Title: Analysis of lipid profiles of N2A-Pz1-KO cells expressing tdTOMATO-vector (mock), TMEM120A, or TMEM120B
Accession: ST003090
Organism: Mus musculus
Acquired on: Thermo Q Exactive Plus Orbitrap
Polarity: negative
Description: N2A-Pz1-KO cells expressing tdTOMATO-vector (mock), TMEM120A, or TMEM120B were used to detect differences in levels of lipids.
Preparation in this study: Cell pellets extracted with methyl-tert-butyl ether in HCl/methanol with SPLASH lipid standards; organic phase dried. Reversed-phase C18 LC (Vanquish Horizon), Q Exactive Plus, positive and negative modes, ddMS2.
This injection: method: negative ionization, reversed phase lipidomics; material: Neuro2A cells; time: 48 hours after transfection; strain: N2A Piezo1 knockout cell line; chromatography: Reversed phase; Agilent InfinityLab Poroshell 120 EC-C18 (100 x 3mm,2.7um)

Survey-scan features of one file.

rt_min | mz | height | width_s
9.56 | 388.1549 | 6.5e4 | 8
9.56 | 307.2278 | 6.4e4 | 22
9.56 | 504.2806 | 6.2e4 | 12
9.56 | 339.2538 | 6.1e4 | 14
9.58 | 1005.5984 | 2.5e5 | 14
9.58 | 281.2487 | 2.2e5 | 6
9.58 | 313.2383 | 1.5e5 | 13
9.58 | 467.2778 | 1.3e5 | 18
9.58 | 501.3065 | 1.2e5 | 14
9.58 | 1105.6479 | 1.0e5 | 15
9.58 | 390.2680 | 9.0e4 | 7
9.58 | 279.1635 | 8.3e4 | 12
9.58 | 518.4057 | 8.2e4 | 12
9.58 | 572.2976 | 7.3e4 | 27
9.58 | 600.3104 | 6.8e4 | 3
9.58 | 476.2695 | 6.4e4 | 4
9.58 | 375.1979 | 6.3e4 | 12
9.59 | 664.4187 | 2.5e5 | 10
9.59 | 666.2993 | 1.8e5 | 24
9.59 | 396.2157 | 1.6e5 | 10
9.59 | 371.1937 | 1.3e5 | 9
9.59 | 955.5832 | 1.1e5 | 9
9.59 | 356.1864 | 9.9e4 | 11
9.59 | 578.3106 | 9.4e4 | 16
9.59 | 724.3812 | 8.5e4 | 12
9.59 | 694.3948 | 6.5e4 | 8
9.59 | 232.0853 | 6.1e4 | 28
9.59 | 482.7555 | 6.0e4 | 9
9.60 | 489.2772 | 5.3e5 | 12
9.60 | 580.3374 | 3.1e5 | 8
9.60 | 1045.6497 | 1.6e5 | 12
9.60 | 421.2723 | 1.2e5 | 16
9.60 | 375.2366 | 1.1e5 | 12
9.62 | 403.2679 | 2.1e5 | 18
9.62 | 726.4571 | 1.8e5 | 12
9.62 | 379.2238 | 6.6e4 | 15
9.62 | 1085.5838 | 6.4e4 | 6
9.62 | 513.3687 | 5.7e4 | 10
9.63 | 1023.6444 | 5.8e5 | 13
9.63 | 1082.6521 | 2.0e5 | 17
9.63 | 1108.7573 | 1.4e5 | 8
9.63 | 369.1967 | 1.3e5 | 12
9.63 | 573.3903 | 1.2e5 | 8
9.63 | 558.3145 | 9.0e4 | 8
9.63 | 506.3050 | 8.0e4 | 22
9.63 | 580.8063 | 7.0e4 | 22
9.63 | 318.9046 | 6.6e4 | 21
9.63 | 678.3403 | 6.0e4 | 13
9.65 | 642.3773 | 2.8e5 | 9
9.65 | 556.3175 | 2.3e5 | 15
9.65 | 361.2594 | 2.2e5 | 18
9.65 | 797.4476 | 2.2e5 | 9
9.65 | 738.3921 | 7.2e4 | 11
9.65 | 1521.9929 | 6.9e4 | 10
9.65 | 417.2103 | 6.3e4 | 10
9.65 | 513.3094 | 6.3e4 | 13
9.66 | 586.3990 | 3.3e5 | 8
9.66 | 583.3362 | 1.9e5 | 11
9.66 | 491.2970 | 1.8e5 | 13
9.66 | 669.4083 | 1.7e5 | 12
9.66 | 1183.7143 | 1.7e5 | 8
9.66 | 648.3493 | 1.6e5 | 17
9.66 | 651.3510 | 1.1e5 | 8
9.66 | 908.3772 | 8.2e4 | 13
9.66 | 751.4145 | 8.1e4 | 9
9.66 | 579.9164 | 8.1e4 | 12
9.66 | 451.2658 | 7.5e4 | 11
9.66 | 828.4892 | 7.3e4 | 21
9.66 | 229.1808 | 6.3e4 | 18
9.66 | 725.3854 | 6.0e4 | 4
9.67 | 550.3144 | 5.0e5 | 23
9.67 | 580.3390 | 2.8e5 | 14
9.67 | 580.3425 | 2.1e5 | 9
9.67 | 826.3722 | 1.4e5 | 8
9.67 | 1163.6498 | 1.1e5 | 18
9.67 | 210.9866 | 7.0e4 | 4
9.67 | 788.5457 | 5.9e4 | 12
9.69 | 743.3991 | 5.6e5 | 11
9.69 | 744.3686 | 4.6e5 | 13
9.69 | 756.4693 | 8.3e4 | 12
9.69 | 1245.6536 | 8.1e4 | 13
9.69 | 798.4508 | 7.3e4 | 10
9.69 | 667.3029 | 6.8e4 | 18
9.70 | 709.4306 | 1.3e5 | 13
9.70 | 211.0976 | 8.2e4 | 40
9.70 | 471.2626 | 6.7e4 | 4
9.72 | 567.3501 | 1.7e5 | 7
9.72 | 278.1760 | 8.4e4 | 17
9.72 | 586.3026 | 7.4e4 | 8
9.72 | 409.2627 | 6.7e4 | 12
9.72 | 278.1842 | 6.4e4 | 7
9.72 | 410.3276 | 6.1e4 | 11
9.72 | 618.2554 | 5.7e4 | 18
9.73 | 266.1511 | 1.4e5 | 34
9.73 | 618.2891 | 1.4e5 | 14
9.73 | 387.2903 | 1.3e5 | 10
9.73 | 538.3509 | 9.4e4 | 8
9.73 | 1007.6922 | 9.1e4 | 14
9.73 | 704.3167 | 8.7e4 | 18
9.73 | 232.0489 | 7.3e4 | 26
